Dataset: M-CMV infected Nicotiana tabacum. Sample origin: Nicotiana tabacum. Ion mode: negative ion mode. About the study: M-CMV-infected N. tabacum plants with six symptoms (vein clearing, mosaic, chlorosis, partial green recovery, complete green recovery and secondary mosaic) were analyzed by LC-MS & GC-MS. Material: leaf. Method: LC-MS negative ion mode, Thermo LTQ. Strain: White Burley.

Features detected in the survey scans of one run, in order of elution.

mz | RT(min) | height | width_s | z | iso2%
447.3 | 5.10 | 4.8e4 | 1 | 1 | 6
267.3 | 5.10 | 2.2e4 | 2 | 1 | -
365.3 | 5.12 | 3.4e4 | 2 | 1 | 21
335.3 | 5.12 | 1.3e4 | 1 | 1 | -
321.3 | 5.12 | 7.0e3 | 2 | - | -
269.3 | 5.12 | 1.7e4 | 3 | 1 | -
194.2 | 5.13 | 8.6e3 | 2 | 1 | -
293.3 | 5.14 | 5.4e5 | 2 | 1 | 3
291.3 | 5.14 | 2.7e5 | 2 | 1 | -
92.3 | 5.14 | 1.5e4 | 8 | - | -
323.3 | 5.14 | 7.1e3 | 2 | - | -
315.4 | 5.15 | 4.6e4 | 2 | 1 | -
313.3 | 5.15 | 3.9e4 | 2 | 1 | -
619.0 | 5.15 | 1.2e4 | 2 | 1 | -
309.3 | 5.15 | 1.9e4 | 5 | - | -
277.3 | 5.15 | 1.4e4 | 2 | - | -
607.2 | 5.16 | 6.4e4 | 2 | 1 | 9
185.1 | 5.16 | 1.7e4 | 11 | - | -
271.3 | 5.16 | 1.2e4 | 2 | 1 | -
579.2 | 5.16 | 8.9e3 | 2 | 1 | 11
635.1 | 5.17 | 7.6e3 | 2 | - | -
315.4 | 5.19 | 7.5e4 | 2 | 1 | 14
381.3 | 5.19 | 2.6e4 | 2 | 1 | -
311.4 | 5.19 | 2.1e4 | 4 | - | -
321.3 | 5.20 | 7.7e4 | 2 | 1 | -
263.3 | 5.20 | 3.4e4 | 2 | 1 | 11
325.1 | 5.20 | 1.0e4 | 2 | 1 | -
635.3 | 5.20 | 7.4e3 | 4 | 1 | -
456.8 | 5.21 | 5.1e4 | 1 | 1 | -
413.1 | 5.21 | 1.9e4 | 2 | 1 | -
337.3 | 5.21 | 9.6e3 | 2 | - | -
193.2 | 5.21 | 7.7e3 | 2 | - | -
412.4 | 5.21 | 7.0e3 | 2 | - | -
295.4 | 5.22 | 2.1e5 | 2 | 1 | -
293.3 | 5.22 | 1.4e5 | 2 | 1 | -
579.1 | 5.22 | 1.3e4 | 2 | - | -
343.4 | 5.22 | 7.8e3 | 2 | - | -
633.1 | 5.22 | 3.1e4 | 3 | 1 | 11
383.2 | 5.22 | 2.3e4 | 2 | 1 | -
649.2 | 5.22 | 1.0e4 | 3 | 1 | 16
277.3 | 5.22 | 9.9e3 | 2 | - | -
365.3 | 5.22 | 9.2e3 | 2 | - | -
319.4 | 5.23 | 1.4e4 | 2 | - | -
593.2 | 5.24 | 2.3e4 | 2 | 1 | -
621.2 | 5.25 | 3.7e5 | 2 | 1 | 7
222.4 | 5.25 | 1.6e4 | 1 | 1 | -
551.3 | 5.25 | 8.1e3 | 3 | 1 | -
596.5 | 5.25 | 8.0e3 | 2 | 1 | -
620.5 | 5.25 | 1.1e4 | 3 | - | -
199.2 | 5.26 | 1.6e5 | 2 | 1 | -
315.3 | 5.26 | 7.1e4 | 1 | 1 | -
699.2 | 5.26 | 4.2e4 | 2 | - | -
323.3 | 5.27 | 8.1e3 | 2 | - | -
385.3 | 5.28 | 2.2e4 | 2 | 1 | -
295.3 | 5.28 | 1.7e5 | 3 | 1 | -
297.4 | 5.28 | 1.1e5 | 3 | 1 | -
397.2 | 5.28 | 9.4e3 | 3 | - | -
307.4 | 5.28 | 8.7e3 | 3 | - | -
277.3 | 5.29 | 9.3e4 | 2 | 1 | -
593.1 | 5.29 | 4.0e4 | 2 | 1 | -
338.9 | 5.29 | 3.0e4 | 2 | 1 | -
579.2 | 5.29 | 2.0e4 | 3 | 1 | -
249.3 | 5.30 | 1.6e5 | 2 | 1 | 2
663.2 | 5.30 | 3.7e4 | 2 | 1 | 9
265.3 | 5.31 | 1.5e5 | 1 | 1 | 7
327.0 | 5.31 | 5.3e4 | 1 | - | -
321.3 | 5.31 | 3.8e4 | 2 | 1 | -
901.0 | 5.31 | 2.6e4 | 1 | 1 | 27
359.3 | 5.31 | 1.5e4 | 3 | - | -
355.3 | 5.31 | 7.0e3 | 4 | - | -
635.2 | 5.31 | 6.0e5 | 2 | 1 | 7
358.7 | 5.31 | 2.3e4 | 2 | - | -
365.4 | 5.31 | 1.7e4 | 2 | 1 | -
551.3 | 5.31 | 1.1e4 | 2 | - | -
354.6 | 5.31 | 7.5e3 | 2 | - | -
291.3 | 5.32 | 9.7e3 | 4 | - | -
225.3 | 5.33 | 1.2e4 | 2 | - | -
238.4 | 5.33 | 1.2e4 | 2 | - | -
243.3 | 5.33 | 7.9e3 | 3 | 1 | -
820.4 | 5.34 | 4.0e4 | 24 | 1 | -
429.1 | 5.34 | 1.4e4 | 1 | 1 | -
399.2 | 5.34 | 7.2e3 | 5 | - | -
213.2 | 5.34 | 1.0e7 | 2 | 1 | 1
972.6 | 5.34 | 2.3e4 | 4 | - | -
545.3 | 5.34 | 8.9e3 | 2 | - | -
807.9 | 5.34 | 8.5e3 | 2 | - | -
293.3 | 5.35 | 4.1e4 | 2 | 1 | -
833.4 | 5.35 | 2.8e4 | 3 | - | -
819.6 | 5.35 | 1.9e4 | 5 | - | -
458.9 | 5.35 | 1.0e4 | 2 | - | -
299.3 | 5.36 | 2.4e5 | 2 | 1 | 4
677.0 | 5.36 | 4.9e4 | 2 | 1 | 12
593.0 | 5.36 | 4.3e4 | 3 | 1 | 11
186.1 | 5.36 | 1.4e4 | 81 | - | -
577.5 | 5.36 | 1.1e4 | 4 | - | -
297.4 | 5.37 | 7.4e4 | 2 | 1 | -
593.4 | 5.37 | 2.5e4 | 3 | 1 | 18
311.3 | 5.37 | 1.4e5 | 2 | 1 | 8
373.0 | 5.37 | 5.3e4 | 2 | 1 | 12
309.3 | 5.37 | 1.6e4 | 2 | - | -
235.2 | 5.37 | 9.3e3 | 2 | - | -
251.3 | 5.38 | 1.8e4 | 2 | - | -
372.3 | 5.38 | 1.1e4 | 2 | - | -
547.5 | 5.38 | 7.2e3 | 6 | - | -
834.2 | 5.39 | 6.4e4 | 15 | - | -
269.4 | 5.39 | 1.8e4 | 2 | 1 | -
253.5 | 5.40 | 7.1e5 | 2 | - | -
252.7 | 5.40 | 1.4e5 | 2 | - | -
431.4 | 5.40 | 1.5e4 | 4 | - | -
239.3 | 5.40 | 9.5e3 | 2 | - | -
300.4 | 5.40 | 8.6e3 | 2 | - | -
794.4 | 5.40 | 8.0e3 | 11 | - | -
254.4 | 5.41 | 5.3e6 | 2 | 1 | 2
509.5 | 5.41 | 1.5e5 | 1 | 1 | 6
508.6 | 5.41 | 1.0e5 | 1 | - | -
507.6 | 5.41 | 3.5e4 | 2 | - | -
505.4 | 5.41 | 3.5e4 | 2 | 1 | -
251.6 | 5.41 | 2.4e4 | 1 | - | -
353.3 | 5.41 | 1.4e4 | 2 | 1 | -
836.2 | 5.41 | 8.6e3 | 7 | - | -
699.7 | 5.41 | 8.6e3 | 2 | 1 | -
822.4 | 5.41 | 7.0e3 | 20 | - | -
846.3 | 5.41 | 2.7e4 | 24 | 1 | -
92.2 | 5.41 | 1.3e4 | 7 | - | -
808.4 | 5.41 | 1.1e4 | 9 | - | -
227.2 | 5.42 | 2.0e5 | 2 | 1 | 4
655.6 | 5.42 | 1.4e4 | 2 | 1 | -
653.5 | 5.42 | 1.2e4 | 2 | 1 | -
485.2 | 5.42 | 8.6e3 | 2 | 1 | -
277.3 | 5.43 | 4.5e5 | 2 | 1 | -
106.8 | 5.43 | 1.9e4 | 69 | - | -
295.4 | 5.43 | 1.1e4 | 2 | 1 | -
221.3 | 5.43 | 8.2e3 | 2 | - | -
397.5 | 5.43 | 7.4e3 | 2 | - | -
637.2 | 5.43 | 1.0e4 | 4 | - | -
325.4 | 5.44 | 1.7e5 | 2 | 1 | 9
387.0 | 5.44 | 4.7e4 | 2 | 1 | 13
835.3 | 5.44 | 2.3e4 | 19 | - | -
777.4 | 5.44 | 1.4e4 | 2 | - | -
595.5 | 5.44 | 1.3e4 | 2 | 1 | -
386.3 | 5.44 | 1.2e4 | 2 | - | -
398.6 | 5.44 | 7.0e3 | 10 | - | -
669.7 | 5.45 | 2.0e4 | 2 | 1 | 15
321.3 | 5.45 | 1.6e4 | 2 | 1 | -
433.4 | 5.45 | 3.0e4 | 4 | - | -
411.5 | 5.45 | 1.7e4 | 2 | - | -
354.9 | 5.45 | 9.8e3 | 4 | - | -
244.3 | 5.46 | 1.0e4 | 2 | 1 | -
301.4 | 5.47 | 1.2e5 | 2 | 1 | -
242.3 | 5.47 | 2.1e4 | 4 | - | -
373.3 | 5.47 | 1.1e4 | 4 | - | -
262.3 | 5.47 | 9.1e3 | 2 | - | -
253.3 | 5.48 | 9.2e4 | 3 | - | -
653.4 | 5.48 | 1.6e4 | 1 | 1 | -
407.3 | 5.48 | 7.2e3 | 2 | - | -
763.6 | 5.48 | 7.1e3 | 1 | - | -
271.4 | 5.48 | 5.7e4 | 2 | 1 | 5
744.6 | 5.48 | 1.9e4 | 15 | - | -
269.4 | 5.48 | 1.4e4 | 6 | - | -
379.4 | 5.48 | 8.1e3 | 3 | - | -
507.4 | 5.49 | 2.7e4 | 2 | 1 | -
297.4 | 5.49 | 1.6e4 | 2 | - | -
481.4 | 5.50 | 1.2e5 | 2 | 1 | -
241.3 | 5.50 | 5.7e4 | 2 | - | -
291.4 | 5.50 | 1.0e4 | 2 | - | -
638.5 | 5.50 | 7.8e3 | 8 | - | -
279.4 | 5.51 | 2.7e5 | 2 | 1 | -
111.9 | 5.51 | 4.4e4 | 120 | - | -
675.4 | 5.51 | 3.7e4 | 1 | 1 | 12
401.0 | 5.51 | 2.3e4 | 2 | 1 | -
483.5 | 5.52 | 1.4e5 | 2 | 1 | -
339.4 | 5.52 | 7.0e4 | 2 | 1 | 10
887.4 | 5.52 | 1.1e4 | 12 | - | -
763.5 | 5.52 | 1.0e4 | 10 | - | -
555.4 | 5.52 | 9.7e3 | 2 | - | -
548.5 | 5.52 | 7.9e3 | 8 | - | -
205.2 | 5.52 | 5.5e4 | 2 | - | -
331.4 | 5.53 | 2.9e5 | 26 | 1 | 9
445.5 | 5.53 | 1.8e5 | 52 | - | -
403.5 | 5.53 | 1.0e5 | 52 | 1 | -
860.2 | 5.53 | 6.3e4 | 14 | 1 | -
253.3 | 5.53 | 5.3e4 | 2 | - | -
833.8 | 5.53 | 5.0e4 | 5 | - | -
882.2 | 5.53 | 1.6e4 | 15 | 1 | -
611.1 | 5.53 | 1.4e4 | 2 | - | -
868.4 | 5.53 | 1.2e4 | 6 | - | -
373.4 | 5.53 | 1.1e4 | 3 | 1 | -
884.2 | 5.53 | 1.1e4 | 11 | - | -
794.6 | 5.53 | 8.7e3 | 5 | - | -
546.9 | 5.53 | 8.4e3 | 3 | - | -
321.4 | 5.53 | 8.0e3 | 2 | - | -
305.3 | 5.54 | 5.1e5 | 2 | 1 | 3
345.4 | 5.54 | 4.4e5 | 52 | 1 | 8
447.6 | 5.54 | 3.0e4 | 21 | 1 | -
759.7 | 5.54 | 2.8e4 | 50 | - | -
777.1 | 5.54 | 2.4e4 | 5 | - | -
717.7 | 5.54 | 2.3e4 | 49 | 1 | -
887.9 | 5.54 | 9.8e3 | 5 | - | -
485.6 | 5.54 | 9.6e3 | 3 | 1 | -
830.8 | 5.54 | 9.4e3 | 4 | - | -
